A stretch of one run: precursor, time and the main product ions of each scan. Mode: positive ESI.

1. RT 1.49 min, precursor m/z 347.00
73.0460; 0.118
87.0426; 0.099
87.0445; 0.099
98.9838; 1.000
98.9858; 0.632
98.9929; 0.136
103.0677; 0.063
103.0739; 0.252
103.0760; 0.166
103.0781; 0.085
152.0619; 0.158
165.0692; 0.079
165.0705; 0.079
229.0419; 0.118
341.0878; 0.100
341.0934; 0.120
341.0972; 0.119
341.1010; 0.080

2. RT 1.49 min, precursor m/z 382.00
73.0460; 0.274
83.0482; 0.047
101.0616; 0.078
111.0418; 0.061
129.0530; 0.155
142.9380; 0.092
149.0245; 0.170
150.0302; 0.046
164.9198; 1.000
166.9150; 0.077
180.8936; 0.248
251.0448; 0.046
266.9977; 0.171
267.9991; 0.076
269.0023; 0.061
281.0487; 0.061
327.0778; 0.169
327.0925; 0.046

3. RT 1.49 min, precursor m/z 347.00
73.0468; 0.155
87.0436; 0.096
98.9838; 1.000
98.9858; 0.481
98.9889; 0.152
103.0760; 0.388
104.0802; 0.061
133.0280; 0.058
152.0656; 0.058
153.0689; 0.058
165.0678; 0.077
166.0749; 0.058
167.0864; 0.077
215.0245; 0.058
228.0931; 0.058
229.0434; 0.096
341.0915; 0.135
341.0971; 0.116

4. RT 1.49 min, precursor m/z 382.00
71.0857; 0.057
73.0460; 0.173
73.0477; 0.135
101.0605; 0.076
142.9380; 0.133
149.0232; 0.114
149.0257; 0.133
164.9184; 0.632
164.9211; 1.000
180.8922; 0.096
180.8949; 0.096
180.9004; 0.057
266.9977; 0.194
267.0026; 0.194
267.0060; 0.059
281.0521; 0.114
327.0777; 0.095
327.0814; 0.133

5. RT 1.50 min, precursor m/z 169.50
82.0644; 0.079
84.0742; 0.244
84.0770; 0.138
84.0807; 0.334
84.0826; 0.230
98.9837; 0.203
98.9857; 0.101
110.0900; 0.187
110.0932; 0.095
120.0755; 0.248
120.0777; 0.289
121.0817; 1.000
122.0853; 0.099
124.1050; 0.089
133.0832; 0.199
134.0904; 0.941
135.0954; 0.099
136.1066; 0.172

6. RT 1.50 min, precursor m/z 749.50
133.0278; 0.550
164.9209; 0.400
230.9932; 0.395
248.0206; 1.000
248.0271; 0.366
248.0303; 0.234
355.0681; 0.428
355.0739; 0.379
363.0148; 0.558
363.0187; 0.430
426.8022; 0.266
429.0884; 0.220
478.0057; 0.351
478.0101; 0.403
478.0146; 0.301
592.9973; 0.228
593.0023; 0.509
593.0073; 0.256

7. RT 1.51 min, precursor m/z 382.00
73.0469; 0.501
101.0595; 0.163
111.0418; 0.164
129.0530; 0.142
149.0208; 0.216
149.0233; 0.454
149.0270; 0.168
164.9198; 1.000
164.9237; 0.399
180.8963; 0.210
266.9926; 0.167
266.9960; 0.385
266.9993; 0.338
267.0077; 0.144
269.0006; 0.213
327.0759; 0.164
327.0796; 0.166
327.0851; 0.166

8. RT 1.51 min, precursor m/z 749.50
133.0291; 0.335
164.9198; 0.284
164.9237; 0.205
230.9918; 0.205
230.9949; 0.284
230.9980; 0.231
248.0208; 1.000
248.0273; 0.322
355.0646; 0.181
355.0703; 0.392
355.0742; 0.208
363.0151; 0.393
363.0190; 0.366
478.0083; 0.233
478.0128; 0.291
593.0028; 0.318
593.0078; 0.291
707.9995; 0.204

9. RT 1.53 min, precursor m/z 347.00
73.0468; 0.114
87.0425; 0.077
87.0444; 0.095
91.0528; 0.076
91.0557; 0.076
98.9837; 1.000
98.9908; 0.134
103.0748; 0.365
152.0629; 0.076
167.0822; 0.076
228.0897; 0.095
229.0385; 0.076
229.0415; 0.076
229.0431; 0.076
266.9990; 0.076
341.0892; 0.096
341.0929; 0.134
341.0967; 0.115

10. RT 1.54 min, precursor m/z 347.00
64.0164; 0.070
73.0460; 0.070
73.0477; 0.070
87.0436; 0.117
98.9838; 1.000
98.9889; 0.237
103.0760; 0.369
103.0781; 0.197
103.0801; 0.099
152.0619; 0.093
152.0631; 0.093
166.0776; 0.116
228.0947; 0.093
229.0434; 0.093
341.0897; 0.209
341.0934; 0.186
341.0991; 0.093
341.1010; 0.093

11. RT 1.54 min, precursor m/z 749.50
133.0268; 0.513
133.0292; 0.370
221.0833; 0.222
230.9950; 0.429
248.0209; 1.000
248.0273; 0.384
281.0505; 0.249
355.0646; 0.315
355.0704; 0.429
355.0781; 0.255
363.0152; 0.463
363.0191; 0.432
478.0040; 0.231
478.0084; 0.344
478.0107; 0.344
478.0196; 0.224
593.0054; 0.430
707.9997; 0.229

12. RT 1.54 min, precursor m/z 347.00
73.0469; 0.127
80.9728; 0.048
87.0426; 0.080
87.0445; 0.064
98.9838; 1.000
100.9888; 0.048
103.0750; 0.269
103.0781; 0.219
152.0606; 0.079
152.0631; 0.048
164.9211; 0.048
165.0718; 0.048
166.0776; 0.048
229.0388; 0.079
229.0403; 0.079
341.0897; 0.144
341.0953; 0.096
341.1010; 0.048

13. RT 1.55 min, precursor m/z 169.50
73.0817; 0.083
73.0844; 0.068
77.0385; 0.046
80.0489; 1.000
80.0526; 0.264
81.0536; 0.089
81.0554; 0.180
98.9838; 0.083
98.9868; 0.083
101.0790; 0.282
118.0646; 0.092
121.0829; 0.077
121.0851; 0.109
134.0905; 0.076
134.0940; 0.053
146.0585; 0.052
146.0597; 0.052
146.0634; 0.052

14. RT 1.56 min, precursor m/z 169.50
73.0835; 0.051
80.0489; 1.000
80.9737; 0.022
81.0517; 0.050
81.0554; 0.084
91.0549; 0.038
98.9828; 0.046
101.0790; 0.250
118.0646; 0.075
118.0668; 0.055
118.0724; 0.024
121.0829; 0.031
121.0863; 0.034
134.0893; 0.030
146.0597; 0.038
146.0622; 0.034
146.0646; 0.022

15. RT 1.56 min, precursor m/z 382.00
73.0460; 0.344
101.0626; 0.110
129.0542; 0.193
142.9380; 0.110
142.9392; 0.110
149.0232; 0.337
164.9184; 1.000
164.9223; 0.762
180.8922; 0.221
180.8963; 0.331
230.9096; 0.110
266.9926; 0.112
266.9960; 0.396
267.0043; 0.112
267.0076; 0.111
267.9973; 0.110
327.0758; 0.253
327.0832; 0.168

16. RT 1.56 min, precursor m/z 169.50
61.0480; 0.028
73.0844; 0.064
77.0377; 0.022
80.0490; 1.000
81.0509; 0.033
81.0546; 0.086
91.0530; 0.021
91.0550; 0.036
98.9829; 0.026
98.9849; 0.029
100.0732; 0.026
101.0791; 0.225
118.0625; 0.024
118.0648; 0.078
121.0864; 0.028
146.0586; 0.052
146.0611; 0.041

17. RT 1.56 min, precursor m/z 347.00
73.0461; 0.098
80.9756; 0.049
87.0427; 0.065
87.0446; 0.098
89.0592; 0.049
98.9839; 1.000
98.9890; 0.153
100.9868; 0.049
100.9889; 0.049
103.0750; 0.345
103.0781; 0.155
103.0844; 0.051
152.0620; 0.082
229.0436; 0.082
282.1569; 0.082
341.0899; 0.082
341.0937; 0.065
341.0975; 0.098

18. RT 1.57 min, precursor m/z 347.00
73.0478; 0.084
87.0446; 0.101
91.0550; 0.101
98.9839; 1.000
98.9869; 0.509
103.0761; 0.213
103.0802; 0.071
139.0380; 0.050
149.0608; 0.050
152.0620; 0.118
152.0683; 0.050
153.0716; 0.067
165.0680; 0.067
166.0764; 0.050
167.0853; 0.067
175.0174; 0.050
341.0899; 0.101
341.0956; 0.168

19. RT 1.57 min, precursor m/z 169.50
69.0325; 0.020
73.0836; 0.048
80.0490; 1.000
81.0555; 0.083
91.0530; 0.032
98.9839; 0.020
101.0791; 0.273
101.0853; 0.038
102.0819; 0.023
102.0839; 0.028
118.0648; 0.073
121.0864; 0.020
146.0586; 0.051

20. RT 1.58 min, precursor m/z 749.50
133.0281; 0.485
164.9199; 0.348
230.9936; 0.302
230.9967; 0.356
248.0227; 1.000
281.0524; 0.299
306.8533; 0.297
355.0669; 0.365
355.0726; 0.557
363.0116; 0.443
363.0174; 0.556
363.0233; 0.418
429.0913; 0.379
478.0110; 0.302
577.6848; 0.273
593.0059; 0.361
593.0109; 0.305
707.9948; 0.359

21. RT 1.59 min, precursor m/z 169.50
69.0334; 0.025
73.0844; 0.086
77.0385; 0.028
80.0490; 1.000
81.0546; 0.110
81.0573; 0.073
91.0530; 0.040
98.9829; 0.037
98.9859; 0.029
100.0731; 0.028
101.0770; 0.213
101.0791; 0.236
101.0863; 0.035
118.0647; 0.077
118.0670; 0.069
146.0586; 0.059
146.0623; 0.062
147.0679; 0.028

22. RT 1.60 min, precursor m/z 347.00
73.0468; 0.148
73.0486; 0.074
87.0436; 0.074
98.9828; 0.841
98.9848; 1.000
98.9888; 0.244
103.0749; 0.289
103.0791; 0.097
122.0583; 0.055
152.0618; 0.074
165.0691; 0.074
229.0403; 0.111
229.0434; 0.074
266.9993; 0.092
341.0858; 0.056
341.0933; 0.130
341.0990; 0.112
341.1065; 0.057

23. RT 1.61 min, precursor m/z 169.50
69.0333; 0.042
73.0835; 0.070
77.0367; 0.025
77.0394; 0.033
80.0489; 1.000
81.0536; 0.089
81.0554; 0.108
81.0582; 0.033
91.0529; 0.060
91.0549; 0.034
98.9838; 0.057
98.9858; 0.044
100.0730; 0.029
101.0790; 0.252
118.0657; 0.069
121.0874; 0.026
146.0585; 0.029
146.0621; 0.038

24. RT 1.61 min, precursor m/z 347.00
73.0468; 0.146
87.0426; 0.073
91.0558; 0.073
98.9848; 1.000
98.9899; 0.139
98.9919; 0.139
103.0760; 0.307
103.0780; 0.231
134.0586; 0.097
152.0618; 0.170
153.0689; 0.073
165.0691; 0.073
165.0718; 0.073
229.0387; 0.097
229.0403; 0.097
229.0418; 0.097
341.0896; 0.194
341.0990; 0.097

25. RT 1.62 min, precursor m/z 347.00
73.0469; 0.054
85.0276; 0.041
87.0436; 0.083
87.0455; 0.055
91.0530; 0.095
91.0559; 0.054
98.9828; 0.872
98.9848; 1.000
103.0750; 0.189
103.0812; 0.044
152.0632; 0.082
152.0657; 0.055
165.0692; 0.068
229.0450; 0.068
341.0878; 0.054
341.0916; 0.082
341.0954; 0.082
341.0992; 0.068

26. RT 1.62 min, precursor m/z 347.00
73.0451; 0.087
87.0436; 0.175
98.9838; 1.000
98.9879; 0.400
100.9878; 0.087
100.9898; 0.087
103.0750; 0.468
152.0607; 0.108
152.0644; 0.087
165.0705; 0.087
166.0776; 0.087
228.0932; 0.108
229.0435; 0.108
247.0512; 0.108
266.9994; 0.108
282.1602; 0.108
341.0916; 0.196
341.0954; 0.152

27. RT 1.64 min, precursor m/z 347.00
73.0442; 0.067
73.0477; 0.084
80.9746; 0.051
87.0426; 0.051
87.0454; 0.084
89.0591; 0.051
98.9848; 1.000
101.0944; 0.067
103.0739; 0.251
103.0759; 0.340
103.0832; 0.054
165.0652; 0.067
167.0863; 0.067
229.0387; 0.067
282.1634; 0.067
341.0895; 0.067
341.0933; 0.118
341.1008; 0.067

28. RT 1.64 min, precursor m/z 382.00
71.0865; 0.074
73.0468; 0.436
101.0595; 0.147
111.0429; 0.218
129.0518; 0.147
142.9367; 0.121
149.0244; 0.296
164.9197; 1.000
164.9302; 0.181
166.9176; 0.072
180.0655; 0.072
180.8935; 0.269
215.0259; 0.072
266.9976; 0.345
268.0006; 0.121
281.0520; 0.097
327.0739; 0.220
327.0813; 0.173

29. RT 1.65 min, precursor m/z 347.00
60.0506; 0.039
73.0459; 0.079
73.0485; 0.079
80.9718; 0.039
80.9736; 0.059
87.0435; 0.158
91.0529; 0.059
98.9837; 1.000
101.0954; 0.059
103.0749; 0.399
107.0693; 0.059
153.0776; 0.059
165.0717; 0.059
229.0370; 0.079
229.0432; 0.059
267.0008; 0.059
341.0931; 0.118
341.0969; 0.079

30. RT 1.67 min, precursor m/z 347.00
73.0469; 0.118
73.0487; 0.044
80.9728; 0.088
87.0427; 0.088
87.0455; 0.044
91.0530; 0.103
91.0559; 0.073
98.9839; 1.000
100.9899; 0.044
103.0750; 0.313
103.0771; 0.249
113.0585; 0.044
152.0620; 0.073
153.0715; 0.044
163.1334; 0.044
165.0693; 0.044
266.9995; 0.059
341.0974; 0.088

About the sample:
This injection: method: pre-defined method, reversed-phase LC-HRMS; run type: blank
